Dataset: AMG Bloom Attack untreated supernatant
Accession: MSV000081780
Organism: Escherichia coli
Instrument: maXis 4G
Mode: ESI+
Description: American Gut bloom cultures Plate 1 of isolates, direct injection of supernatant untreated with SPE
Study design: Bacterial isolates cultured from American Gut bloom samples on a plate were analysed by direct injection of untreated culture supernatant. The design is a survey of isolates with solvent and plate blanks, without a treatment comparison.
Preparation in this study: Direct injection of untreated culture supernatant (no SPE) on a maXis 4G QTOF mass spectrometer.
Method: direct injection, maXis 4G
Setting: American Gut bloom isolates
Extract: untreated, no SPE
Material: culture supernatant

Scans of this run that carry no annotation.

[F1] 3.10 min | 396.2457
# big peaks
212.1199 229.1579 353.2025
# mid-size peaks
86.0950 140.1428 185.1072 195.0876 230.1601 253.2293 325.2065

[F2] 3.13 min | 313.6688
# big peaks
116.0712 178.0618 273.1364 301.1300
# mid-size peaks
86.0959 206.0562 274.1383
# small peaks
160.0510 179.0648 217.0716

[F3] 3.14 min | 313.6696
# big peaks
116.0711 178.0608 273.1357 301.1287
# mid-size peaks
86.0971 160.0506 183.1554 206.0592 274.1396
# small peaks
302.1332

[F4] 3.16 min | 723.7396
# big peaks
199.1079 227.1019 344.1810 583.3192
# mid-size peaks
84.0437 183.1496 217.1354 244.1270 342.1810 638.3499

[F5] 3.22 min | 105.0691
# big peaks
105.0692
# mid-size peaks
77.0351 79.0524 93.0191 101.0232
# small peaks
103.0559

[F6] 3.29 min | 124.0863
# big peaks
124.0864
# mid-size peaks
106.0767
# small peaks
94.0258 107.0516 108.0427 109.9940

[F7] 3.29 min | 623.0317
# big peaks
206.0566 211.1450 273.1356 326.2074 623.0308
# mid-size peaks
183.1508 188.0463 245.9361 398.1814 540.0056

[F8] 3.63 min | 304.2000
# big peaks
304.2020
# mid-size peaks
190.0966 248.1392 249.1407
# small peaks
80.9489 110.0642 240.8584 245.1514 248.0892 260.0547

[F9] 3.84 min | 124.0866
# big peaks
124.0883
# mid-size peaks
106.0733
# small peaks
83.0654 107.0761

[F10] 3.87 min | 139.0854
# big peaks
139.0866
# mid-size peaks
95.0851 97.0294 121.0773
# small peaks
95.0602 97.9910 109.0758 128.9751

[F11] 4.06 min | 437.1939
# big peaks
437.1966
# small peaks
108.0856 112.9238 120.0827 169.0125 256.8588 303.1203 366.6875 370.8402 379.1200

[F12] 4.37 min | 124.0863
# big peaks
124.0863
# small peaks
84.0579 84.9601 99.9488 106.0709 108.0425

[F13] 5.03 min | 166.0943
# big peaks
120.0818 124.0872
# mid-size peaks
83.0646 84.9599 108.0452 125.0751 125.0893 137.9652 143.9952 161.9766

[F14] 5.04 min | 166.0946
# big peaks
124.0864 166.0959
# mid-size peaks
84.9597 118.0517 120.0820 125.0889 125.9855 143.9931 145.0109 162.0176

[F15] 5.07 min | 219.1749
# big peaks
219.1773
# small peaks
161.0044 169.0351 173.1284 174.1004 179.0972 189.1275 191.1267 195.1167 201.0814

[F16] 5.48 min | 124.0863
# big peaks
124.0870
# small peaks
80.0522 81.0439 83.0602 100.0281 105.0720 106.0528 106.0709

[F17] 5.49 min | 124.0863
# big peaks
124.0857
# mid-size peaks
106.0720
# small peaks
79.0529 82.0631 83.0558 84.0538 102.9723

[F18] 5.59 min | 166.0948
# big peaks
124.0859
# mid-size peaks
84.9595 120.0825 142.1095 143.9989 148.0791
# small peaks
110.0569 149.0718 149.0884 163.0374

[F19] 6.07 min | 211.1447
# big peaks
211.1455
# mid-size peaks
138.1244 165.0645
# small peaks
87.0998 150.0702 150.1029 154.0745 168.0739 183.1535 187.0806

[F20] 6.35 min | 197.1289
# big peaks
197.1304
# small peaks
80.9433 88.0502 98.0522 100.0749 124.1539 144.1038 150.0659 167.1553 167.9679

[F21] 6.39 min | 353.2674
# big peaks
353.2685
# mid-size peaks
113.0705 133.0712 144.0643 147.0877 148.0822 153.1742 295.2774 295.3036 307.3098

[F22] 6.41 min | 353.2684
# big peaks
353.2682
# small peaks
112.0273 213.1193 229.1461 230.1512 230.8295 239.1425 261.2190 292.2077 331.3208

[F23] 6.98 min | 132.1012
# big peaks
86.0968
# mid-size peaks
132.1017
# small peaks
85.0074 87.1014 111.0179 115.9632

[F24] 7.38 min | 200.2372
# big peaks
200.2390
# mid-size peaks
80.9471
# small peaks
115.0534 132.0872 140.9078 163.0642

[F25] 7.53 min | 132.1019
# big peaks
86.0963 132.1001
# mid-size peaks
115.9641
# small peaks
88.0035

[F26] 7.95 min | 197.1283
# big peaks
197.1316
# mid-size peaks
80.9475 142.1374
# small peaks
95.0613 153.1362 174.1060

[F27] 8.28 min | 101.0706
# big peaks
101.0698
# small peaks
81.0306

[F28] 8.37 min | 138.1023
# big peaks
138.1008
# small peaks
80.9430 122.0665

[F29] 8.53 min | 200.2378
# big peaks
200.2389
# small peaks
80.9479 114.9469 130.9414 156.9761 175.9701 177.9561 183.0664

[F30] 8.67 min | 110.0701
# big peaks
110.0709
# mid-size peaks
97.0109 106.0168
# small peaks
88.0003 92.0468 100.0087 108.0680
